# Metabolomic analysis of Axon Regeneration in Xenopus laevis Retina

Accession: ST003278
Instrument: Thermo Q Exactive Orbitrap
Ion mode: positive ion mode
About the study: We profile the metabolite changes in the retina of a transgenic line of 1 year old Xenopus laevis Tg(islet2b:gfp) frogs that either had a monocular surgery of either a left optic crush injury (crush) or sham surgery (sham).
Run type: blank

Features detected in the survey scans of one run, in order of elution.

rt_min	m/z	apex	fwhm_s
12.83	213.109	2.4e4	6
12.83	81.045	2.4e4	3
12.83	114.128	2.3e4	6
12.83	388.090	2.0e4	6
12.83	187.094	1.9e4	7
12.84	173.078	3.2e4	6
12.90	208.039	4.2e4	9
12.90	192.061	3.9e4	6
12.90	151.035	3.2e4	7
12.90	158.964	2.8e4	8
12.90	329.193	2.8e4	7
12.90	184.144	2.5e4	6
12.90	167.013	2.1e4	7
12.90	199.001	2.0e4	8
12.90	389.082	1.9e4	6
12.90	178.122	1.9e4	7
12.91	308.243	2.6e5	6
12.91	336.274	1.1e5	6
12.91	341.266	1.1e5	6
12.91	391.193	9.3e4	6
12.91	326.253	6.6e4	6
12.91	155.154	6.2e4	6
12.91	371.240	6.1e4	6
12.91	291.216	4.6e4	7
12.91	551.252	3.4e4	6
12.91	354.284	3.2e4	6
12.91	336.310	3.2e4	6
12.91	581.365	3.0e4	6
12.91	329.172	3.0e4	6
12.91	231.120	2.9e4	6
12.91	460.275	2.9e4	6
12.91	630.268	2.8e4	6
12.91	350.326	2.7e4	6
12.91	620.436	2.7e4	6
12.91	227.125	2.6e4	6
12.91	457.276	2.5e4	6
12.91	502.373	2.4e4	7
12.91	409.183	2.4e4	6
12.91	366.284	2.3e4	6
12.91	210.170	1.9e4	6
